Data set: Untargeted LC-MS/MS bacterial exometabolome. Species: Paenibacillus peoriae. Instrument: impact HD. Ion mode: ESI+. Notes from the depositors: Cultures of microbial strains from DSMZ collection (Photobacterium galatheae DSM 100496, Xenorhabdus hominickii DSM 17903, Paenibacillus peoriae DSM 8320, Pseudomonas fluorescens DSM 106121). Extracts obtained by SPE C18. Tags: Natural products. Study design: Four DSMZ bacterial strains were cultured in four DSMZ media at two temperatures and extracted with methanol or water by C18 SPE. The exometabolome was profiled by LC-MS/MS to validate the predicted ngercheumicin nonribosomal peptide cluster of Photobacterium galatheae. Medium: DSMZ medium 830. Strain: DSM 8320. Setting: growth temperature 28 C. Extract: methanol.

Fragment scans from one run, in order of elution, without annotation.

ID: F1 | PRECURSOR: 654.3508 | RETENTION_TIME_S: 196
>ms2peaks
70.014/2
72.030/1
126.016/2
136.039/1
169.102/3
171.118/7
195.085/3
197.101/4
199.117/15
229.132/4
263.119/43
264.123/4
296.181/2
298.196/3
299.123/2
324.178/1
327.121/1
360.180/100
361.184/14
395.255/2
459.254/4
$$$$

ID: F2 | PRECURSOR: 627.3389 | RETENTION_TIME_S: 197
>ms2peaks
86.049/14
110.029/13
120.041/10
136.039/100
137.042/8
155.049/7
185.136/91
186.139/11
213.135/99
214.138/13
217.109/44
218.113/8
233.106/13
245.107/31
246.110/6
261.104/17
270.101/41
317.655/18
318.157/7
337.211/11
365.207/13
376.213/19
377.217/6
391.195/5
408.185/10
439.724/24
440.225/15
474.277/8
480.252/13
502.273/20
521.259/42
521.760/26
522.261/9
537.276/15
617.305/8
624.034/7
$$$$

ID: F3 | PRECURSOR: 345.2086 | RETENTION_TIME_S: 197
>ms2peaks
70.014/14
86.049/12
110.030/33
111.033/2
116.030/59
117.033/3
120.041/2
138.030/8
158.063/2
166.030/35
167.033/3
178.104/11
179.109/2
183.121/6
190.107/2
205.118/2
206.104/1
207.135/2
211.118/4
217.125/2
223.132/29
224.135/4
229.132/1
233.117/13
234.101/27
235.106/4
251.130/100
252.133/13
261.115/20
262.118/3
279.127/14
280.130/2
287.167/1
291.200/2
318.212/2
319.199/1
$$$$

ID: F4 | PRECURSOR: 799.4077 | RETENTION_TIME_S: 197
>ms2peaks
70.014/3
86.050/1
120.041/4
136.039/1
211.118/1
233.106/25
233.141/8
234.109/3
245.106/1
261.104/16
261.140/13
262.107/2
262.143/2
279.116/100
280.119/17
281.121/2
358.201/11
359.203/2
374.197/2
379.190/2
408.183/2
442.188/6
443.194/1
493.278/4
494.279/1
521.273/4
522.274/2
539.248/23
540.250/9
541.254/1
652.332/1
799.406/4
$$$$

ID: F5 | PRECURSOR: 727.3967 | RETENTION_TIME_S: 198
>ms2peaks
86.049/57
102.012/18
120.041/12
129.064/35
132.066/11
155.048/9
187.078/8
197.101/8
199.081/14
205.069/9
213.099/9
215.115/29
227.080/36
228.085/8
229.131/13
243.112/32
244.113/11
245.164/42
246.168/8
282.163/11
316.113/16
334.127/12
356.204/9
359.141/8
360.182/14
371.183/12
371.218/11
431.185/100
432.185/25
484.238/8
544.278/12
569.327/10
605.304/20
605.811/8
641.281/19
661.849/13
$$$$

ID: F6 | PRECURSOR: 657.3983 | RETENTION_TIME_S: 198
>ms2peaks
70.014/2
72.030/1
126.016/2
167.086/1
169.102/3
171.118/8
195.085/3
197.101/5
199.117/15
200.120/2
263.119/44
264.123/7
296.181/2
298.197/3
324.178/1
360.180/100
361.183/23
362.187/2
395.256/2
459.254/4
460.259/1
657.400/2
$$$$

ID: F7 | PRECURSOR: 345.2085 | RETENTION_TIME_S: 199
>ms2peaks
70.014/15
86.049/14
110.030/34
111.032/2
116.030/59
117.034/4
120.041/2
138.030/9
148.016/1
166.029/36
167.033/3
178.104/13
183.121/6
190.104/1
205.118/2
206.103/1
207.135/2
211.118/5
218.105/1
223.132/37
224.134/4
229.132/4
233.116/13
234.101/25
235.102/4
251.130/100
252.132/15
253.137/1
261.115/17
262.118/3
279.127/13
280.130/2
287.169/2
318.216/1
319.202/1
330.180/1
$$$$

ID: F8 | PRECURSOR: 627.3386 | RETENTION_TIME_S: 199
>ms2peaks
70.014/8
86.049/13
110.030/14
120.041/11
136.039/89
137.042/9
155.047/7
185.136/83
186.139/8
213.134/100
214.137/12
217.109/44
233.106/12
245.107/24
252.116/6
261.104/18
270.100/37
312.211/8
317.655/13
318.153/7
337.211/15
365.207/13
376.212/16
391.197/6
408.183/9
439.724/19
440.224/10
474.276/7
480.250/11
502.273/15
503.275/6
521.261/29
521.760/23
522.265/8
537.277/13
624.034/20
$$$$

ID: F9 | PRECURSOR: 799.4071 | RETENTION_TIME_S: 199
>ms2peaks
70.014/5
120.042/4
211.119/2
213.098/2
233.106/26
233.142/8
234.109/4
234.142/1
244.107/1
245.107/1
261.103/17
261.139/11
262.109/3
262.142/2
279.116/100
280.119/17
281.122/2
358.200/10
359.202/3
360.180/1
365.181/1
374.196/1
379.192/2
408.184/2
442.189/6
443.193/2
478.272/1
493.276/4
494.278/1
521.271/5
522.275/2
539.248/25
540.250/9
541.256/1
652.330/2
799.409/4
$$$$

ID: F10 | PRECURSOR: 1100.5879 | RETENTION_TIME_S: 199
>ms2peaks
183.120/2
217.109/6
230.091/13
235.121/3
245.105/7
252.115/3
263.120/4
337.211/18
338.210/3
360.181/8
365.207/36
366.211/6
399.191/3
440.244/6
441.247/2
497.261/2
507.255/4
577.295/4
594.324/100
595.327/31
596.330/7
604.313/4
609.341/14
610.343/7
661.334/3
741.398/4
838.453/38
839.455/19
840.461/4
871.478/15
872.484/8
873.487/3
1001.515/3
1002.515/3
1083.575/3
1100.590/78
$$$$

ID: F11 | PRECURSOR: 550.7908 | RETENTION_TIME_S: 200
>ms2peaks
70.014/11
86.049/6
120.041/7
129.065/5
133.025/5
136.039/24
155.048/12
183.121/18
211.120/9
213.062/13
217.109/18
229.132/10
230.091/100
231.095/15
235.123/18
236.123/5
240.149/3
245.106/12
252.113/10
261.102/3
263.119/10
308.177/3
326.193/23
327.194/3
337.091/4
337.209/34
338.214/8
342.229/3
360.179/4
365.207/25
366.209/6
399.195/8
439.283/16
484.286/3
496.249/3
512.287/3
$$$$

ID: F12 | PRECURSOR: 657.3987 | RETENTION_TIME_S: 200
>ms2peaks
70.013/2
126.017/2
169.102/3
171.119/7
195.085/3
197.101/5
199.117/17
200.120/2
263.119/44
264.123/7
280.185/1
296.181/2
298.197/3
324.177/1
360.180/100
361.183/22
362.186/3
395.255/2
459.255/4
460.258/1
657.398/1
$$$$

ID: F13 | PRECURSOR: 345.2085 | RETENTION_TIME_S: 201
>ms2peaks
70.014/15
84.033/1
86.049/14
110.030/45
111.032/3
116.030/53
117.035/4
120.041/2
129.064/2
138.031/8
163.041/2
166.030/39
167.031/4
178.104/14
183.121/8
190.105/3
206.104/2
207.134/2
211.118/4
217.125/2
223.131/44
224.136/5
229.131/7
233.116/10
234.101/23
235.104/4
251.130/100
252.133/14
261.115/14
262.118/2
279.127/13
280.130/2
318.215/2
319.201/2
324.214/2
330.179/1
$$$$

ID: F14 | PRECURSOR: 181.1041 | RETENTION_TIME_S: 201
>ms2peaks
68.993/14
78.973/1
95.015/22
96.022/16
98.930/8
101.905/1
106.014/1
108.025/1
111.050/100
112.054/9
115.013/2
116.946/5
121.036/5
123.047/2
131.039/1
134.960/4
136.028/2
136.060/2
137.030/1
137.070/11
138.040/1
138.076/3
139.050/3
139.079/1
140.978/3
147.056/11
148.065/7
151.053/94
151.090/3
152.055/5
152.095/2
153.105/2
163.091/11
164.101/1
166.078/25
181.104/44
$$$$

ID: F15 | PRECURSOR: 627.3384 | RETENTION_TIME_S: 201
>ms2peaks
70.015/9
86.050/32
116.030/11
120.041/24
129.065/11
136.039/84
137.040/9
183.120/14
185.137/61
186.143/10
201.097/13
213.134/96
214.138/12
217.109/55
229.132/11
233.105/16
245.104/42
252.117/11
261.103/24
270.101/35
302.129/10
317.655/21
360.182/14
365.208/15
367.148/11
376.212/11
385.165/9
408.184/11
439.723/10
440.226/10
480.253/13
502.274/24
521.257/21
521.762/16
624.035/100
625.036/16
$$$$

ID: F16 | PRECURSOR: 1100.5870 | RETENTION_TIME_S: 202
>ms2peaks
197.103/3
217.111/3
230.091/13
245.110/8
263.119/14
337.208/22
338.218/4
360.181/10
365.206/34
366.213/5
399.190/4
440.245/5
480.275/3
512.285/4
577.291/6
578.293/3
594.326/100
595.322/36
596.322/8
604.313/6
609.340/17
610.340/7
661.341/3
689.440/3
741.407/7
838.454/38
839.452/16
840.452/7
871.477/22
872.478/12
873.477/5
968.541/4
1001.509/3
1083.561/3
1098.530/3
1100.586/74
$$$$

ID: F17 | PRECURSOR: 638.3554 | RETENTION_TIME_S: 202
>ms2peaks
70.014/6
86.049/4
120.041/1
136.039/25
137.042/2
166.054/2
183.119/1
185.136/21
186.140/2
211.118/1
213.135/21
214.138/3
217.108/1
229.132/1
233.106/6
261.103/5
262.108/1
263.119/100
264.123/18
265.125/2
358.199/1
376.213/2
426.195/19
427.198/6
$$$$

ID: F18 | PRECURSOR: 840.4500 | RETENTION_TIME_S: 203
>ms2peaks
86.050/5
120.040/4
136.039/30
137.043/3
147.042/10
185.135/23
186.139/3
213.135/41
214.137/6
217.109/17
218.111/5
227.079/3
244.108/100
245.107/23
261.102/4
331.188/4
357.199/4
358.204/3
376.212/16
377.216/4
408.183/6
473.269/4
530.773/10
531.274/7
620.343/5
621.345/3
652.840/25
653.338/24
653.841/8
696.331/5
734.369/17
734.874/16
735.372/7
735.883/4
817.424/5
840.450/16
$$$$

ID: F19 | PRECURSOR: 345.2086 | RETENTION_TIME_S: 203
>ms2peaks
70.014/14
71.016/2
86.049/10
104.990/2
110.029/40
111.034/4
116.030/45
117.034/3
120.041/2
138.030/7
163.042/5
166.029/31
167.033/1
178.104/8
179.106/2
183.120/5
190.105/4
207.135/3
211.121/5
217.125/3
223.132/32
224.134/7
229.132/6
233.117/12
234.101/23
235.102/3
251.129/100
252.134/13
261.115/15
262.120/3
279.129/10
280.130/3
318.208/2
319.198/3
320.201/2
330.179/2
$$$$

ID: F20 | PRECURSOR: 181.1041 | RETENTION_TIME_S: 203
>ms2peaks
68.993/14
91.009/4
95.015/16
96.022/19
97.027/4
98.931/13
101.906/4
108.027/4
111.050/100
112.054/4
115.013/5
116.945/9
121.036/6
123.054/3
134.960/7
136.022/4
137.071/12
138.076/5
140.979/4
143.949/5
147.055/9
148.064/7
149.072/7
151.052/82
151.088/3
152.060/6
152.092/3
152.973/3
153.103/3
160.970/4
163.092/18
164.099/5
165.071/4
166.078/28
167.952/3
181.104/36
$$$$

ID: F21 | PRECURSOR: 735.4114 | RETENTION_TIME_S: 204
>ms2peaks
70.013/6
86.049/4
116.030/15
120.041/10
136.039/39
137.042/4
185.136/24
213.098/31
213.135/38
214.102/4
214.139/6
217.109/75
218.112/10
233.104/8
245.107/100
246.110/17
261.103/21
262.106/4
263.119/32
264.123/5
358.202/6
360.181/91
361.184/23
376.212/11
377.216/4
380.188/5
388.177/8
408.183/16
409.187/5
473.271/10
523.252/33
524.254/11
592.346/4
620.345/7
638.356/3
735.410/7
$$$$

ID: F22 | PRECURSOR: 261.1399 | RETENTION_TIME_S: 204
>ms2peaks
70.012/1
84.033/1
84.993/2
86.049/6
91.010/4
98.931/13
101.906/1
103.011/11
105.026/10
110.030/4
112.993/9
114.001/6
114.051/6
116.946/15
120.041/100
121.044/6
129.031/4
130.024/1
131.011/2
132.043/7
134.959/11
139.965/1
146.060/2
148.040/1
152.973/5
158.964/1
170.073/4
176.977/2
188.115/29
189.120/3
194.990/2
198.099/1
200.993/2
216.113/3
233.141/2
261.140/3
$$$$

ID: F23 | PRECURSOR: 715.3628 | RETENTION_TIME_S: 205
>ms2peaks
120.041/11
130.013/24
136.039/37
147.042/41
159.060/22
181.066/22
183.119/21
229.132/19
240.149/13
245.056/17
256.123/30
262.084/70
264.115/11
268.146/19
284.122/42
292.113/21
327.186/10
339.228/11
349.140/14
360.180/11
367.225/14
379.185/12
399.157/51
400.159/11
431.147/10
448.175/16
478.258/13
480.312/12
527.218/14
531.297/17
545.235/100
546.232/35
559.286/20
630.364/13
658.363/25
659.284/32
$$$$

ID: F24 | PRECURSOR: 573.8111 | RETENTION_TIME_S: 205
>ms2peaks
70.014/8
86.049/8
102.011/4
110.030/22
116.030/93
117.035/6
120.040/9
127.048/6
129.063/4
136.039/5
142.051/7
159.059/4
183.120/10
187.080/100
188.083/10
211.118/10
215.078/29
223.132/8
229.133/6
244.072/6
251.131/14
252.132/4
263.118/6
326.192/5
344.131/9
364.221/6
365.182/8
411.204/4
458.184/9
459.185/4
461.279/6
478.277/5
494.231/16
495.224/5
571.270/11
572.303/22
$$$$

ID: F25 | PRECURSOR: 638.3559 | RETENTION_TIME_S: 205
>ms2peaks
70.014/8
86.049/8
116.030/3
120.040/3
136.039/34
137.043/4
155.048/2
159.058/2
166.054/3
183.122/2
185.136/23
186.139/4
211.120/2
213.134/24
214.139/3
215.115/2
217.111/3
229.131/11
230.093/3
233.106/6
261.103/7
263.120/100
264.122/17
265.128/2
266.093/2
303.194/1
326.194/2
331.191/2
376.208/2
385.179/1
388.180/1
426.195/21
427.198/6
491.267/1
506.744/1
618.285/2
$$$$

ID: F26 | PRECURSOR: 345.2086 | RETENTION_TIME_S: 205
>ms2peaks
70.013/11
84.034/3
86.049/14
104.991/5
110.030/34
111.034/2
116.030/51
117.036/2
120.041/3
129.065/4
138.030/5
156.068/3
158.062/2
163.044/6
166.029/29
167.033/3
178.105/9
179.103/2
183.120/8
196.068/2
206.105/2
211.115/4
217.125/2
223.131/29
229.132/4
233.117/12
234.102/20
235.104/4
251.130/100
252.133/17
253.137/2
261.115/17
279.128/9
280.129/2
330.187/2
343.172/2
$$$$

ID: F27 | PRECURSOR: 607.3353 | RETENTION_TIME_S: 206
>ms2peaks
70.013/7
86.049/2
120.041/2
133.024/5
136.039/11
155.048/6
183.121/7
185.136/10
211.119/2
213.062/11
213.135/13
214.137/2
217.109/6
230.090/100
231.094/13
233.105/2
240.147/2
245.107/6
252.113/6
261.104/3
263.120/2
337.211/20
338.215/4
360.179/3
365.208/17
366.210/4
376.212/4
399.194/5
408.183/3
473.269/2
484.290/2
562.267/3
581.344/3
592.348/2
594.324/7
595.327/2
$$$$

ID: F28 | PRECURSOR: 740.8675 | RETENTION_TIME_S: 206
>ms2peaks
70.014/4
120.040/2
166.055/7
167.053/3
181.069/2
185.064/9
209.066/4
217.109/18
218.112/2
226.132/10
233.073/18
234.075/2
245.106/15
246.111/4
261.071/10
263.120/100
264.123/18
265.126/3
326.157/4
337.141/3
341.171/3
358.132/3
374.162/4
389.205/3
392.174/4
470.267/2
479.751/2
585.335/2
588.300/3
610.822/9
611.324/8
611.826/3
633.341/4
634.345/2
714.385/11
715.391/4
$$$$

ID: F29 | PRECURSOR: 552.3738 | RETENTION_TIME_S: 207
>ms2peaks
70.014/7
86.049/7
126.018/1
155.121/1
183.120/34
184.123/3
199.153/1
211.119/48
212.122/6
215.115/1
229.132/100
230.135/11
255.150/1
306.201/3
324.213/10
325.220/1
342.226/6
421.273/2
439.286/4
440.289/1
552.374/11
$$$$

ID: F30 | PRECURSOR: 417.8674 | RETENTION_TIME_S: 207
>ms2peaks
70.012/13
86.049/80
110.029/25
120.040/15
136.039/100
156.044/25
159.057/17
185.135/36
229.115/15
257.112/15
259.157/21
263.119/15
272.118/18
273.119/16
301.128/11
310.132/32
319.142/15
336.132/16
338.143/11
345.653/21
360.158/11
372.665/23
381.171/15
381.667/15
391.673/57
392.172/21
392.670/12
393.174/22
394.186/90
394.685/49
398.171/20
398.659/17
$$$$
